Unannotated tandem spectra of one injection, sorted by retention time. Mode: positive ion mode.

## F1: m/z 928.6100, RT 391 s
928.6107, 999 / 868.5856, 73 / 724.7833, 76 / 390.1923, 137 / 374.2969, 69 / 372.1803, 124 / 354.1725, 70 / 344.1870, 229
326.1758, 256 / 308.1633, 117 / 280.1699, 100

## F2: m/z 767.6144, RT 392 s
524.4731, 90 / 388.2470, 65 / 371.9879, 53 / 308.1488, 551 / 262.1432, 62 / 244.1326, 67 / 216.1400, 90 / 198.9745, 999

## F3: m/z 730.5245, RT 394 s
730.5213, 999 / 664.1742, 43 / 642.2477, 43 / 575.4257, 43 / 391.2852, 62 / 357.0710, 45 / 312.1429, 53 / 293.1721, 470
250.1437, 488 / 208.1334, 263 / 166.8891, 43 / 162.0766, 79 / 111.9743, 34

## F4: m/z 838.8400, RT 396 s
430.9131, 191 / 420.8296, 31 / 362.9267, 331 / 294.9396, 42 / 226.9519, 999 / 158.9642, 463 / 90.9766, 224

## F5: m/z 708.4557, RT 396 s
708.4556, 999 / 466.2330, 151 / 449.9479, 36 / 411.6740, 35 / 401.2066, 177 / 339.9879, 33 / 287.1956, 67 / 204.0182, 33
185.9905, 56 / 184.1039, 39 / 172.1559, 32 / 167.9800, 313 / 124.9375, 147 / 103.9893, 37 / 96.9476, 32

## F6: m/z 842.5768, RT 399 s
842.5764, 999 / 782.5521, 200 / 762.3713, 35 / 670.4252, 116 / 610.4097, 42 / 386.1588, 38 / 364.1764, 108 / 346.1653, 276
328.1545, 48 / 318.1713, 155 / 317.2669, 32 / 300.1585, 271 / 300.1293, 31 / 282.1491, 187 / 273.1495, 38 / 272.1645, 109
254.1538, 101 / 227.1459, 30 / 129.9862, 24 / 101.1360, 27

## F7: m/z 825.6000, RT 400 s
825.5997, 999 / 477.3187, 284 / 398.7387, 70 / 389.2071, 143 / 388.2471, 812 / 345.2182, 697 / 317.2233, 268 / 303.2073, 533
222.8718, 66 / 106.0612, 55

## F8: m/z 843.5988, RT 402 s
843.5957, 999 / 783.5828, 599 / 761.6023, 67 / 671.4625, 58 / 649.4813, 53 / 629.0366, 40 / 588.7966, 45 / 533.0175, 40
457.2682, 49 / 346.1648, 65 / 323.1597, 52 / 305.1498, 324 / 277.1551, 82 / 259.1437, 58 / 219.1748, 147 / 196.0974, 36
193.1332, 62

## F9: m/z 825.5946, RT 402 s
825.5953, 737 / 389.2068, 88 / 388.2461, 956 / 374.2430, 45 / 356.9366, 60 / 345.2180, 999 / 317.1876, 92 / 303.2369, 55
303.2075, 437 / 276.1191, 68 / 256.9669, 45 / 185.1536, 41 / 154.0310, 41 / 145.9237, 44

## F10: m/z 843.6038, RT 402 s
843.6003, 999 / 783.5858, 428 / 761.6032, 90 / 649.4742, 31 / 347.1697, 28 / 305.1492, 99 / 300.1602, 28 / 277.1545, 121
259.1416, 26 / 219.1751, 32

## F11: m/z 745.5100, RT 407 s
633.4005, 49 / 551.5038, 62 / 458.2101, 43 / 368.4067, 33 / 366.4516, 45 / 313.6996, 33 / 309.1293, 43 / 263.1284, 37
235.1333, 162 / 195.0030, 999 / 176.9919, 41 / 169.9200, 30 / 101.9694, 36 / 95.0853, 41

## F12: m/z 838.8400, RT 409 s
430.9146, 148 / 429.7910, 26 / 362.9270, 204 / 311.9363, 22 / 226.9518, 999 / 186.0979, 22 / 158.9644, 461 / 146.9157, 21
112.9872, 25 / 90.9767, 314

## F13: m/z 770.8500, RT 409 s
720.5461, 27 / 634.4535, 27 / 609.9673, 25 / 526.3706, 30 / 430.9120, 43 / 362.9260, 184 / 299.9857, 22 / 294.9396, 48
226.9519, 999 / 181.7999, 22 / 158.9643, 533 / 90.9767, 311

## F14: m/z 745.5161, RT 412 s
745.5208, 999 / 633.4003, 59 / 570.8485, 39 / 551.5040, 68 / 309.1314, 76 / 291.9906, 39 / 273.7374, 45 / 263.1267, 82
235.1332, 208 / 195.0030, 834 / 138.0212, 37 / 96.9707, 42 / 91.9236, 36

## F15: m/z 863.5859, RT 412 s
863.5883, 999 / 803.5682, 75 / 624.0065, 66 / 311.1119, 227 / 293.1014, 197 / 287.8475, 50 / 275.0923, 126 / 266.8844, 54
251.9545, 50 / 247.0968, 104 / 229.0873, 57 / 192.1090, 52

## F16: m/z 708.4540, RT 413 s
708.4558, 999 / 647.5270, 29 / 466.2312, 125 / 433.7918, 27 / 423.1889, 43 / 401.2074, 139 / 387.1895, 34 / 287.1941, 65
185.9908, 103 / 182.2099, 33 / 172.0849, 27 / 167.9799, 349 / 136.0931, 22 / 124.9376, 108 / 96.0056, 24

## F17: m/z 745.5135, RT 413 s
745.5210, 589 / 573.0783, 28 / 551.5009, 101 / 357.8147, 27 / 331.8158, 31 / 309.1331, 36 / 283.0679, 28 / 235.1330, 31
195.0031, 999 / 109.1016, 29 / 95.9129, 29 / 81.0705, 28

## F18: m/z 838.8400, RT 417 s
563.1088, 28 / 430.9133, 141 / 362.9263, 270 / 294.9369, 46 / 226.9518, 999 / 158.9642, 371 / 90.9767, 214

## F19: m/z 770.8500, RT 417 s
430.9142, 107 / 408.3331, 22 / 362.9284, 217 / 274.2463, 24 / 226.9518, 999 / 158.9644, 558 / 114.1137, 22 / 90.9766, 335

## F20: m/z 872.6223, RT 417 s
872.6240, 999 / 812.6001, 130 / 736.4861, 172 / 700.4797, 52 / 603.7018, 34 / 458.0396, 33 / 386.3466, 31 / 380.9503, 37
362.1606, 51 / 337.8943, 32 / 274.1442, 31 / 151.0423, 30 / 78.0690, 27

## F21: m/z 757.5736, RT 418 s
757.5732, 999 / 645.4516, 86 / 515.4496, 18 / 515.3865, 155 / 432.2408, 26 / 431.2512, 134 / 403.2563, 20 / 319.1277, 25
314.8580, 17 / 301.1151, 19 / 296.8152, 16 / 76.9578, 13

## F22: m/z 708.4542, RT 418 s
708.4549, 999 / 665.4160, 36 / 534.0952, 23 / 466.2296, 101 / 401.2075, 117 / 287.1938, 30 / 185.9908, 83 / 167.9797, 195
124.9376, 46 / 102.9874, 20

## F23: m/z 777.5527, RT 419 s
777.5482, 999 / 752.5279, 22 / 717.5320, 42 / 709.4559, 129 / 605.4026, 48 / 491.8707, 24 / 285.0969, 247 / 279.7153, 23
267.0869, 297 / 249.0762, 27 / 239.0905, 124 / 221.0817, 169 / 218.0162, 26 / 193.0864, 34 / 175.0754, 28 / 133.0647, 31
122.0587, 20

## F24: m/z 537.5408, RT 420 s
537.5474, 43 / 310.3097, 21 / 299.3053, 169 / 282.2790, 999 / 281.2949, 289

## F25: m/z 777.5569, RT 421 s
777.5485, 999 / 709.4595, 180 / 406.0651, 37 / 393.0374, 35 / 285.0973, 166 / 267.0858, 239 / 249.0765, 246 / 239.0921, 54
221.0816, 220 / 193.0868, 68 / 167.9799, 46

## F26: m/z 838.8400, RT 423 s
756.1062, 24 / 430.9120, 183 / 362.9261, 231 / 294.9381, 22 / 261.8207, 22 / 251.0996, 21 / 226.9517, 999 / 158.9644, 490
90.9768, 298

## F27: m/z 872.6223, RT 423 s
872.6238, 999 / 812.6057, 109 / 736.4920, 114 / 700.4770, 92 / 679.8853, 20 / 588.3550, 62 / 398.8227, 16 / 380.1696, 30
362.1615, 90 / 344.1527, 23 / 316.1566, 88 / 298.1444, 36 / 290.1751, 31 / 288.1602, 73 / 270.1491, 76 / 266.8885, 18
261.1221, 19 / 242.1548, 27 / 226.9511, 28 / 179.0709, 21 / 77.0494, 16

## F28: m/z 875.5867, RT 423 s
875.5863, 999 / 815.5698, 168 / 755.5486, 37 / 703.4377, 44 / 643.4211, 30 / 629.8073, 27 / 323.1128, 414 / 305.1021, 384
295.1181, 90 / 287.0905, 295 / 277.1069, 249 / 261.1131, 44 / 259.0964, 404 / 249.1115, 32 / 243.1022, 44 / 241.0860, 195
231.1018, 175 / 215.1080, 43 / 213.0913, 206 / 201.0903, 33 / 199.0755, 31 / 185.0965, 31

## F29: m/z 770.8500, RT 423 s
430.9135, 100 / 362.9260, 195 / 294.9379, 36 / 226.9518, 999 / 158.9643, 544 / 90.9768, 348

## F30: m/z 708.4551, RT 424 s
708.4556, 999 / 466.2300, 97 / 423.1907, 126 / 401.2055, 208 / 390.2841, 24 / 387.1918, 36 / 287.1937, 30 / 193.0794, 22
185.9902, 103 / 176.9926, 25 / 174.0186, 21 / 167.9803, 281 / 142.9482, 24 / 124.9375, 124

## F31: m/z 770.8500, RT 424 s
430.9143, 125 / 401.4409, 21 / 362.9260, 230 / 294.9380, 69 / 226.9518, 999 / 158.9641, 471 / 90.9768, 310

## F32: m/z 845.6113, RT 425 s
845.6117, 999 / 785.5920, 128 / 733.4863, 95 / 709.4597, 325 / 673.4614, 78 / 652.1309, 59 / 471.3926, 70 / 329.1087, 60
235.0954, 87 / 213.8046, 51 / 207.1021, 90 / 189.0912, 74 / 167.9794, 73 / 131.1081, 68 / 95.9605, 56

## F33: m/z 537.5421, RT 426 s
537.5493, 50 / 299.3051, 227 / 282.2790, 999 / 281.2950, 307

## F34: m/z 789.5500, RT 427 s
789.5497, 999 / 677.4254, 34 / 429.7038, 29 / 279.0872, 109 / 235.0972, 101 / 89.0003, 26

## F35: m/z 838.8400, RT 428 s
430.9157, 164 / 362.9263, 220 / 226.9519, 999 / 158.9644, 527 / 90.9767, 290

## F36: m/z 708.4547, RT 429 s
708.4559, 999 / 665.4085, 56 / 466.2308, 39 / 452.2144, 22 / 423.1876, 36 / 401.2073, 142 / 387.1917, 21 / 301.1342, 18
287.1964, 30 / 185.9901, 75 / 176.9933, 15 / 167.9797, 224 / 124.9377, 96 / 114.9606, 15

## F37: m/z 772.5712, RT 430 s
772.5708, 999 / 575.4249, 32 / 519.3665, 136 / 391.2821, 346 / 335.2192, 409 / 207.1357, 90 / 137.8184, 24 / 91.9255, 28

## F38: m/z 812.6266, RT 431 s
755.5747, 60 / 573.4688, 51 / 534.5126, 62 / 355.7901, 54 / 355.7375, 49 / 353.1604, 292 / 297.0969, 999 / 279.0864, 539
261.0746, 57 / 235.0966, 313 / 233.0821, 75 / 207.1013, 96 / 189.0914, 65 / 164.9056, 56

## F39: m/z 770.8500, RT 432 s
588.5662, 20 / 430.9141, 97 / 362.9273, 216 / 294.9390, 28 / 226.9520, 999 / 158.9644, 465 / 106.8611, 20 / 90.9768, 428

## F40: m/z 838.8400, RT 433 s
535.3027, 21 / 534.3601, 23 / 516.8418, 23 / 501.1757, 26 / 430.9147, 227 / 362.9262, 309 / 316.6565, 21 / 294.9378, 49
226.9520, 999 / 158.9642, 550 / 90.9766, 269

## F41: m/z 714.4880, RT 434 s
671.4639, 231 / 573.4883, 357 / 551.5038, 325 / 401.2077, 37 / 241.0715, 144 / 164.0087, 999 / 145.9987, 36 / 120.9662, 729
109.1010, 45 / 95.0857, 72 / 85.8945, 32 / 83.0856, 37 / 81.0701, 47

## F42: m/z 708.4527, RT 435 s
708.4566, 999 / 466.2305, 44 / 423.1885, 111 / 401.2067, 196 / 387.1925, 48 / 287.1953, 55 / 185.9906, 116 / 176.9931, 23
167.9799, 317 / 143.9718, 23 / 124.9378, 129 / 104.9184, 22

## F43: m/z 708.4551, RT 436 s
708.4564, 999 / 665.4103, 21 / 466.2304, 58 / 456.7162, 18 / 452.2180, 25 / 423.1893, 91 / 401.2080, 124 / 387.1906, 27
363.3546, 22 / 287.1942, 23 / 185.9907, 87 / 167.9802, 236 / 142.9478, 16 / 124.9378, 75 / 107.9086, 14 / 79.9102, 13

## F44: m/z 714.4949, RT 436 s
714.5037, 172 / 671.4647, 209 / 578.2177, 39 / 573.4882, 265 / 551.5067, 258 / 526.6672, 33 / 401.2065, 33 / 241.0712, 129
197.8187, 35 / 182.9748, 32 / 164.0085, 999 / 159.1570, 29 / 120.9663, 702 / 109.1015, 42 / 95.0858, 70 / 83.0856, 33
81.0702, 33

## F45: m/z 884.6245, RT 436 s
884.6228, 999 / 824.6022, 182 / 712.4785, 108 / 600.3507, 72 / 488.2249, 29 / 405.3844, 23 / 374.1603, 50 / 371.9416, 23
328.1554, 36 / 302.1736, 37 / 300.1601, 43 / 284.1636, 28 / 282.1498, 79 / 256.1697, 49 / 159.1012, 21 / 94.0735, 22
83.1146, 20

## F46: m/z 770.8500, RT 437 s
681.4280, 21 / 613.2302, 20 / 430.9153, 91 / 362.9264, 233 / 294.9385, 31 / 226.9520, 999 / 226.9297, 33 / 158.9644, 500
90.9768, 277

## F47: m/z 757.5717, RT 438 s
757.5711, 999 / 660.2632, 15 / 645.4489, 73 / 543.3785, 16 / 516.3738, 14 / 515.3806, 126 / 515.3149, 23 / 432.2362, 59
431.2497, 123 / 376.2456, 30 / 358.2350, 19 / 320.1105, 21 / 319.1277, 29 / 181.1198, 13 / 177.0533, 12 / 113.9034, 16

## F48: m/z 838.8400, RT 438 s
430.9156, 182 / 362.9272, 217 / 294.9404, 65 / 226.9518, 999 / 158.9644, 414 / 90.9767, 286

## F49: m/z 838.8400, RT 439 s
430.9151, 180 / 362.9270, 251 / 294.9387, 60 / 226.9520, 999 / 158.9644, 344 / 90.9768, 238

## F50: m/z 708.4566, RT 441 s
708.4568, 999 / 665.4125, 29 / 540.5238, 28 / 466.2324, 104 / 457.4608, 21 / 423.1933, 39 / 409.1745, 22 / 401.2093, 95
400.9473, 22 / 387.1895, 28 / 347.3440, 22 / 185.9910, 42 / 167.9798, 272 / 124.9379, 97

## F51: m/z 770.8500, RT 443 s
430.9115, 99 / 362.9266, 238 / 226.9520, 999 / 158.9644, 491 / 90.9767, 348

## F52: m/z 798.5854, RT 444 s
798.5872, 999 / 715.8777, 29 / 686.4594, 181 / 627.2478, 36 / 626.7440, 42 / 574.3375, 131 / 462.2127, 32 / 444.8295, 29
121.9464, 30

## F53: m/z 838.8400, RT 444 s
430.9129, 154 / 362.9271, 209 / 294.9395, 28 / 226.9520, 999 / 158.9643, 460 / 90.9768, 267

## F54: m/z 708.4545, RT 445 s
708.4559, 999 / 466.2316, 87 / 452.2142, 27 / 423.1903, 44 / 401.2061, 139 / 322.1735, 22 / 287.1948, 24 / 200.2381, 20
185.9907, 76 / 181.9957, 24 / 176.9931, 21 / 167.9800, 236 / 124.9376, 100 / 91.9238, 19

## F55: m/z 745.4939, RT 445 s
619.2593, 25 / 573.4806, 26 / 551.5048, 102 / 195.0031, 999 / 172.9664, 26 / 127.0539, 22 / 95.0855, 31 / 83.0854, 26
81.0704, 27

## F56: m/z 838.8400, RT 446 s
498.8965, 24 / 430.9138, 177 / 362.9259, 250 / 294.9391, 31 / 226.9519, 999 / 158.9645, 519 / 90.9767, 275

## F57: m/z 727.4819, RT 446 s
727.4820, 999 / 721.3950, 38 / 606.6694, 36 / 602.0408, 44 / 387.8650, 36 / 308.8444, 35 / 253.0712, 270 / 213.9597, 40
207.0662, 56 / 182.0527, 40 / 181.0494, 150 / 163.0759, 41 / 159.0735, 34 / 155.0811, 39 / 105.9173, 34 / 75.9552, 32

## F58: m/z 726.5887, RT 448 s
502.1304, 35 / 327.1439, 159 / 309.1331, 215 / 271.0818, 57 / 253.0711, 999 / 235.0606, 351 / 209.0810, 412 / 207.0648, 206
198.9748, 132 / 191.0722, 34 / 181.0863, 118 / 181.0498, 570 / 179.0706, 34 / 163.0757, 380 / 163.0013, 29 / 161.0604, 49
135.0803, 51 / 132.0641, 29 / 128.1364, 25

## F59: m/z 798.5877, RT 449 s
798.5866, 999 / 686.4632, 215 / 590.8136, 25 / 574.3365, 107 / 556.4291, 26

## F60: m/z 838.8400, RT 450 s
430.9138, 170 / 362.9264, 192 / 294.9396, 27 / 226.9519, 999 / 158.9644, 412 / 90.9768, 313

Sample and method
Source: Bacillus subtilis
MS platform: Q Exactive
Medium: LB
Dataset: Bacilus subtilis fungus interaction II
MassIVE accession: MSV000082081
